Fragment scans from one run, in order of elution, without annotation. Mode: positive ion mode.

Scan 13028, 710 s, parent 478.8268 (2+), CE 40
Ion m/z, abundance
71.0737, 102
71.0862, 70
81.0705, 63
86.0969, 727
95.0860, 70
125.0000, 255
136.9310, 58
154.9416, 59
163.0155, 324
184.0735, 110
300.0845, 78
309.0890, 100
319.1945, 96
337.2051, 65
419.2554, 108
456.2169, 999
456.7186, 286
473.1287, 63

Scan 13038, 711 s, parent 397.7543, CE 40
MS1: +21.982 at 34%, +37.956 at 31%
Ion m/z, abundance
56.9646, 148
57.0697, 38
71.0725, 80
81.0692, 37
84.9590, 44
86.0956, 418
95.0846, 39
110.9741, 49
124.9999, 162
163.0154, 168
184.0735, 62
311.1890, 39
313.2049, 103
317.1783, 63
319.1942, 999
337.2047, 701
351.2200, 95
366.2310, 53

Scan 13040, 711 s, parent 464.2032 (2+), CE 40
Ion m/z, abundance
81.0704, 241
86.0970, 813
125.0001, 238
163.0156, 240
236.9148, 260
292.9049, 233
309.6227, 238
310.9155, 618
313.2053, 221
328.9268, 247
369.9892, 392
425.1525, 805
440.7376, 236
443.1628, 999
502.3290, 591
504.3444, 399
575.5028, 217
577.5176, 216

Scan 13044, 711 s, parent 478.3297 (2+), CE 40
Ion m/z, abundance
71.0736, 63
71.0862, 34
81.0705, 25
85.1018, 20
86.0969, 450
95.0860, 33
98.9846, 26
125.0000, 145
163.0155, 206
181.0261, 39
184.0735, 55
232.9282, 37
300.0848, 29
309.0893, 37
319.1944, 35
419.2559, 63
456.2170, 307
478.3292, 999

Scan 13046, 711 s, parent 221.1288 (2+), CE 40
Ion m/z, abundance
58.0659, 216
84.9603, 176
90.9771, 135
96.0812, 26
114.9182, 51
132.9286, 163
138.0914, 39
160.9235, 216
174.9003, 51
178.9341, 110
188.9185, 121
192.9112, 70
196.9445, 35
206.9289, 300
207.0172, 20
210.9221, 21
221.1286, 999
224.9393, 198

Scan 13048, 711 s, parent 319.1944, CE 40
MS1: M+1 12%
Ion m/z, abundance
56.9656, 219
71.9525, 59
84.9603, 198
97.9680, 39
110.9758, 81
128.9861, 51
132.9287, 96
158.9281, 47
160.9236, 176
178.9344, 80
188.9187, 99
206.9294, 215
216.7946, 66
224.9394, 141
258.8800, 36
260.1128, 37
290.9184, 41
319.1946, 999

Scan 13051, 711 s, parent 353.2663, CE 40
Ion m/z, abundance
56.9656, 220
71.9526, 36
72.9602, 20
84.9603, 97
97.9678, 20
110.9753, 41
128.9862, 24
158.9282, 48
215.2153, 31
232.9290, 50
321.2103, 639
322.2143, 73
339.2208, 999
340.2241, 115

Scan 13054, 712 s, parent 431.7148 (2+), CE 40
Ion m/z, abundance
84.9603, 125
136.9311, 131
154.9419, 137
210.9678, 76
216.4982, 76
306.2795, 65
319.1943, 188
337.2050, 112
350.2375, 99
362.2367, 111
408.7117, 999
409.2132, 400
409.7181, 242
422.7102, 96
424.1921, 123
431.7144, 364
442.2040, 63
473.1963, 115

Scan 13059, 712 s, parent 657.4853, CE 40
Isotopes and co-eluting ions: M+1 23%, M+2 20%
Ion m/z, abundance
158.9289, 836
174.9775, 654
232.9276, 999
273.6965, 649
286.2181, 629
300.9467, 988
300.9811, 932
466.3373, 758

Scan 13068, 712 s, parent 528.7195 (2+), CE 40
Ion m/z, abundance
81.0704, 172
84.9604, 382
86.0971, 293
158.9281, 361
186.9232, 237
204.9340, 171
214.9180, 394
217.0590, 140
232.9286, 999
250.9387, 456
310.9156, 185
481.9360, 468
482.8184, 115
506.1777, 292
514.3287, 161
528.7209, 290
575.5038, 292
842.5232, 210

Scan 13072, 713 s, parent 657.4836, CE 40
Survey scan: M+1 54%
Ion m/z, abundance
157.9312, 59
213.9613, 999
232.9282, 80
239.2203, 65
241.9992, 65
300.9831, 135
316.1853, 66

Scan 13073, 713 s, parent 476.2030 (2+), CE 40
Ion m/z, abundance
67.0550, 204
81.0707, 208
84.9603, 373
86.0970, 479
158.9279, 551
163.0157, 188
186.9231, 433
204.9336, 257
213.9587, 259
214.9176, 439
232.9286, 999
233.9319, 289
250.9385, 348
362.8868, 233
363.8898, 250
395.1782, 295
449.1514, 287
502.3311, 184

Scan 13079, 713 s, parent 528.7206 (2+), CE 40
Ion m/z, abundance
81.0705, 143
84.9604, 364
86.0970, 258
95.0860, 117
158.9279, 391
186.9229, 219
204.9336, 133
214.1682, 360
214.9178, 350
232.9283, 999
250.9389, 423
310.9157, 197
481.9362, 490
506.1811, 276
514.3286, 135
528.7197, 279
575.5026, 338
842.5229, 157

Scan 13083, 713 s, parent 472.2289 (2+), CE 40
Ion m/z, abundance
86.0970, 979
95.0861, 410
163.0160, 417
232.9284, 524
252.8874, 460
270.8966, 591
300.9763, 503
313.2069, 602
319.1955, 536
326.8887, 804
385.9610, 999
441.1255, 770
449.2090, 886
449.7175, 445
456.2176, 405
502.3311, 805
504.3407, 567
575.5021, 529

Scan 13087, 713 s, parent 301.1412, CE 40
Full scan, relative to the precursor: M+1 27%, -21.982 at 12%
Ion m/z, abundance
56.9430, 37
56.9654, 43
84.9602, 222
158.9279, 36
180.8931, 44
198.8545, 117
198.9044, 44
216.9432, 120
222.8998, 83
226.8494, 40
240.9097, 108
244.8606, 112
254.8448, 130
254.8928, 54
272.8549, 196
272.9051, 46
273.0282, 49
301.1410, 999

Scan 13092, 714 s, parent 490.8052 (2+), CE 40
Ion m/z, abundance
84.9602, 150
158.9280, 226
186.9230, 200
204.9340, 95
214.2678, 108
214.9180, 316
232.9285, 697
250.9392, 241
309.0893, 113
319.1946, 267
337.2054, 149
350.1676, 83
362.8862, 321
380.8974, 189
400.9472, 102
468.2174, 999
468.7189, 256
473.1291, 94

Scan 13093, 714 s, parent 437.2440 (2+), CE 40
Ion m/z, abundance
81.0702, 248
84.9602, 605
136.9307, 512
154.9420, 590
158.9281, 640
172.9520, 346
186.9223, 283
206.9299, 231
214.9194, 451
216.1245, 861
232.9282, 999
250.9373, 433
298.9826, 353
316.9933, 307
335.0026, 286
394.8903, 266
405.3005, 469
575.5011, 306

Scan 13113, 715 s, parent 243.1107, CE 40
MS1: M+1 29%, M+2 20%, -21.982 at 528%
Ion m/z, abundance
56.9654, 67
84.9603, 561
88.9529, 90
150.8953, 49
164.9455, 62
182.9561, 122
182.9966, 87
196.9012, 50
196.9718, 274
200.9660, 51
200.9855, 48
201.0081, 109
210.9509, 82
214.9822, 172
228.9597, 73
229.0011, 58
229.0754, 120
243.1106, 999

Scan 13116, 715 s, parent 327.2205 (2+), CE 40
Ion m/z, abundance
56.9656, 190
67.0549, 57
81.0703, 59
84.9602, 157
158.9282, 63
196.1119, 82
214.5022, 168
232.9282, 112
248.9003, 78
295.1949, 237
312.8954, 94
313.2051, 999
314.2083, 89
317.1783, 172
319.1940, 108
327.2239, 171
331.2151, 308
337.2052, 73

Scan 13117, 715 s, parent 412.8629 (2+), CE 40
Ion m/z, abundance
84.9603, 480
86.0970, 444
97.0654, 299
109.0651, 346
158.9277, 349
186.9238, 280
214.4817, 301
214.9176, 337
232.9283, 817
236.9219, 409
250.9382, 441
282.9048, 999
300.9165, 314
319.1945, 361
321.2097, 467
339.2202, 553
366.8791, 370
504.3452, 426

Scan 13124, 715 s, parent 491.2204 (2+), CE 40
Ion m/z, abundance
84.9603, 218
158.9279, 336
176.9388, 90
186.9231, 238
204.9339, 135
214.8590, 119
214.9180, 452
232.9284, 999
250.9391, 375
309.0882, 94
319.1947, 212
337.2054, 160
344.8762, 106
362.8860, 487
380.8967, 311
400.9471, 91
468.2172, 864
468.7188, 367

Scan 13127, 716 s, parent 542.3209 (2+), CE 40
Ion m/z, abundance
84.9603, 160
86.0969, 276
104.1072, 935
146.9819, 323
158.9273, 210
186.9238, 151
214.2751, 681
214.9175, 448
232.9282, 687
250.9388, 265
282.9056, 140
300.9686, 160
362.8863, 150
412.8622, 105
474.8343, 291
483.2476, 589
492.8435, 213
542.3209, 999

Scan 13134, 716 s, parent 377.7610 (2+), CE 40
Ion m/z, abundance
56.9656, 75
84.9602, 197
98.9757, 65
158.9279, 251
176.9385, 73
186.9232, 125
204.9333, 92
214.9177, 147
215.9212, 82
232.9283, 463
233.9315, 264
250.9391, 192
251.9421, 110
283.1938, 75
300.9698, 78
363.8893, 124
377.7608, 999
381.9000, 74

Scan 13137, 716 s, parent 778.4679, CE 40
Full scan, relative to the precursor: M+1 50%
Ion m/z, abundance
86.0968, 320
136.9312, 772
154.9418, 789
172.9527, 390
184.0744, 334
192.9583, 165
210.9692, 475
228.9778, 338
300.9432, 527
300.9870, 483
319.1946, 410
337.2054, 188
455.1862, 619
473.1979, 999
603.0995, 164
710.5083, 291
710.6332, 182
778.4764, 483

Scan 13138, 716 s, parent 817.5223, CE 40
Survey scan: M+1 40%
Ion m/z, abundance
58.0422, 67
64.0724, 80
191.1765, 83
215.0773, 999
266.3134, 82
300.9699, 258
443.2073, 81
720.8609, 78
817.5209, 319

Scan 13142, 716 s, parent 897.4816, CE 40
Ion m/z, abundance
136.9312, 483
144.1174, 152
154.9414, 315
159.0563, 144
172.9523, 331
217.1957, 999
217.2215, 354
298.9844, 227
300.9431, 332
300.9772, 268
319.1936, 378
337.2030, 345
854.3539, 190
863.0657, 196
897.4738, 522

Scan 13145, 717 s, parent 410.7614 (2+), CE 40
Ion m/z, abundance
81.0705, 148
84.9603, 198
86.0970, 498
97.0652, 337
109.0654, 310
158.9276, 183
163.0161, 179
232.9278, 425
250.9389, 146
300.9439, 200
300.9875, 161
319.1943, 999
320.1985, 203
337.2048, 827
339.2214, 152
387.1890, 153
502.3299, 801
503.3326, 177

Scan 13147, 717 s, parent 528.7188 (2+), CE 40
Ion m/z, abundance
81.0701, 112
84.9602, 427
86.0971, 221
158.9276, 465
186.9236, 268
204.9339, 140
214.9181, 392
232.9283, 999
250.9383, 544
300.9530, 321
300.9962, 115
310.9150, 131
481.9370, 529
482.8117, 116
514.3337, 115
528.7207, 190
575.5035, 304
842.5223, 152

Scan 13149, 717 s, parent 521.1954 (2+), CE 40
Ion m/z, abundance
84.9599, 203
104.1070, 167
158.9282, 129
184.0732, 257
214.9176, 150
232.9279, 318
250.9389, 126
274.0501, 106
300.9503, 286
319.1943, 218
337.2054, 111
497.7608, 93
498.1916, 423
498.6953, 158
507.1991, 999
507.7018, 332
710.1909, 113
710.3228, 92

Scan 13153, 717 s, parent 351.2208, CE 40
Ion m/z, abundance
56.9656, 147
84.9603, 156
90.9771, 231
132.9287, 174
158.9281, 89
160.9236, 353
178.9343, 130
188.9188, 240
206.9291, 506
224.9396, 307
232.9284, 96
282.9051, 140
318.8755, 75
319.1946, 999
320.1977, 104
336.8867, 276
337.2050, 803
351.2206, 76

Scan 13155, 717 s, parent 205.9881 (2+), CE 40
Ion m/z, abundance
51.9408, 91
58.0659, 243
59.0692, 86
67.9355, 91
83.9304, 229
84.9602, 228
102.9486, 124
114.9484, 130
127.9562, 289
132.9589, 87
144.9588, 94
145.9666, 689
159.9461, 243
163.9772, 419
173.9617, 88
177.9566, 969
191.9722, 999
215.2622, 183

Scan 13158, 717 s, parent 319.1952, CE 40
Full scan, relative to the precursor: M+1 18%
Ion m/z, abundance
56.9656, 221
71.9525, 57
84.9603, 219
110.9757, 70
114.9183, 47
128.9862, 50
132.9290, 144
158.9278, 60
160.9235, 230
178.9347, 78
188.9185, 137
206.9293, 349
218.8689, 77
219.1500, 51
220.8849, 44
224.9395, 220
276.8644, 47
319.1943, 999

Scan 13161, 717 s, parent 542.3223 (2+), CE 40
Ion m/z, abundance
84.9601, 91
86.0970, 244
104.1073, 895
146.9819, 283
158.9280, 101
186.9234, 110
213.5370, 212
213.5751, 119
214.9176, 220
232.9282, 465
250.9381, 131
282.9039, 108
337.2742, 104
412.8621, 77
474.8325, 222
483.2485, 553
492.8425, 193
542.3223, 999

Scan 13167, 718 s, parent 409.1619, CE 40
Ion m/z, abundance
56.9655, 41
84.9602, 377
158.9278, 550
176.9386, 132
186.9230, 239
204.9334, 174
214.9178, 297
222.9444, 37
232.9283, 999
246.9438, 81
250.9388, 429
317.1800, 53
319.1945, 202
337.2046, 142
344.8759, 74
362.8857, 391
380.8973, 251
409.1621, 595

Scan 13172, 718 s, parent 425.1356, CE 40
Ion m/z, abundance
84.9603, 332
90.9774, 246
158.9277, 460
176.9390, 125
186.9229, 207
204.9336, 127
214.9177, 235
220.9353, 155
232.9285, 924
246.9435, 105
250.9395, 419
280.8405, 66
288.9215, 208
378.8587, 102
382.8381, 78
392.8760, 63
401.7273, 61
425.1373, 999

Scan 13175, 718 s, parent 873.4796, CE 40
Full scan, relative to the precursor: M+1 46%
Ion m/z, abundance
81.0706, 185
129.8421, 159
136.9315, 733
154.9419, 893
172.9536, 532
298.9855, 443
300.9763, 445
316.9949, 294
319.1943, 571
337.2049, 344
873.4820, 999

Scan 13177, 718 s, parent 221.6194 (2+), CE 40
Ion m/z, abundance
58.0659, 999
74.0605, 42
84.9603, 170
90.9772, 249
114.9181, 54
132.9288, 182
138.0914, 45
148.0757, 46
160.0757, 55
160.9237, 213
174.9006, 52
178.9347, 104
188.9185, 130
192.9119, 56
206.9291, 326
207.0182, 38
214.9110, 124
224.9394, 157

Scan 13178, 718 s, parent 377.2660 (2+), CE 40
Ion m/z, abundance
84.9603, 280
158.9279, 475
176.9385, 98
186.9229, 238
204.9337, 153
213.8456, 42
214.9178, 311
222.9445, 35
232.9283, 999
233.9324, 38
246.9438, 76
250.9389, 443
255.9436, 28
264.9547, 35
344.8755, 55
362.8862, 226
377.2666, 78
380.8966, 147

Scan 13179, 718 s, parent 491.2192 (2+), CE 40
Ion m/z, abundance
84.9602, 212
158.9278, 371
176.9389, 91
186.9229, 292
204.9336, 145
214.9176, 422
216.3267, 167
232.9285, 999
250.9390, 411
319.1943, 155
337.2057, 119
344.8754, 91
350.1659, 88
350.6660, 72
362.8861, 498
380.8972, 353
468.2170, 384
468.7211, 140

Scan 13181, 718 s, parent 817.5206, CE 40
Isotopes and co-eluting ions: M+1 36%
Ion m/z, abundance
188.7825, 58
213.8214, 999
300.9580, 267
312.7535, 55
334.0823, 59
507.7200, 54
523.2371, 66
775.4221, 56
817.5205, 239

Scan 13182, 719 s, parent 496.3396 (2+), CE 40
Ion m/z, abundance
84.9603, 190
86.0970, 241
90.9774, 97
104.1075, 571
125.0003, 160
158.9281, 212
184.0737, 999
186.9240, 164
188.9200, 105
206.9297, 154
214.9174, 196
232.9283, 547
250.9388, 214
300.9522, 188
350.8922, 113
456.7198, 99
478.3275, 85
496.3404, 565

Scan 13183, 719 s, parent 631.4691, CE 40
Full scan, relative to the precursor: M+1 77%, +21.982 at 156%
Ion m/z, abundance
71.0632, 302
112.8482, 326
238.8587, 339
300.9574, 999
346.3797, 390
427.8777, 343
525.6516, 450

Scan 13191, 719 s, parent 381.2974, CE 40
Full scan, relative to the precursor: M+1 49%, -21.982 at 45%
Ion m/z, abundance
84.9604, 616
88.9530, 153
158.9281, 473
162.9207, 369
176.9388, 148
180.9321, 160
186.9239, 162
204.9340, 209
218.9122, 132
232.9286, 640
236.9213, 689
250.9389, 367
254.9313, 292
264.8709, 134
300.9559, 184
354.2094, 166
366.8736, 191
381.2996, 999

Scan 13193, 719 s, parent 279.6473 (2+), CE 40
Ion m/z, abundance
84.9603, 428
140.9180, 21
158.9279, 635
176.9385, 113
186.9230, 337
204.9336, 165
214.9178, 622
215.9215, 46
222.9434, 25
232.9283, 999
233.9323, 75
246.9434, 52
250.9387, 299
251.9429, 20
279.6462, 32
300.9583, 51

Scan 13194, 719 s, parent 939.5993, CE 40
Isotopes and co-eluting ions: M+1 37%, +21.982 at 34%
Ion m/z, abundance
65.0312, 46
91.0393, 77
182.1037, 54
300.9659, 243
301.0257, 63
405.1373, 92
473.1515, 57
497.3091, 59
521.3036, 75
683.3591, 108
710.1257, 56
939.6025, 999

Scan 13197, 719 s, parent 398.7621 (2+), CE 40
Ion m/z, abundance
56.9656, 171
71.0737, 91
84.9603, 99
86.0970, 551
125.0002, 177
163.0154, 218
216.4348, 112
232.9284, 108
313.2064, 132
319.1945, 999
320.1967, 187
321.2090, 133
337.2050, 769
338.1993, 92
339.2205, 201
366.2319, 114
478.3293, 920
479.3327, 178

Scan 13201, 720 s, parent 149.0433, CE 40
Ion m/z, abundance
60.1245, 39
68.8717, 34
84.9602, 999
104.2385, 36
145.1343, 43

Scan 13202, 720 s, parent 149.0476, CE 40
Ion m/z, abundance
62.5048, 67
62.5077, 42
70.5770, 41
84.9603, 999

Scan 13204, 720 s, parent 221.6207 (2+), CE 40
Ion m/z, abundance
58.0659, 999
74.0607, 40
84.9603, 146
90.9772, 196
114.9185, 40
132.9286, 134
138.0911, 38
148.0760, 49
160.0760, 61
160.9235, 170
161.0121, 30
174.8996, 44
178.9343, 89
188.9183, 109
192.9111, 42
206.9290, 215
224.9394, 100
300.9777, 34

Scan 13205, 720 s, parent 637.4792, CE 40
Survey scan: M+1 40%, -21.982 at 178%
Ion m/z, abundance
103.8639, 55
232.9300, 94
300.9554, 195
301.0169, 52
360.1119, 55
637.4814, 999

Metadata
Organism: Triticum aestivum
Instrument: Thermo Q Exactive HF-X Orbitrap
Material: grain
Strain: Zhoumai 22
Extract: 80% methanol
Method: positive polarity, C18
Sample: sample source: wheat grains; cultivar: ZM22
Project: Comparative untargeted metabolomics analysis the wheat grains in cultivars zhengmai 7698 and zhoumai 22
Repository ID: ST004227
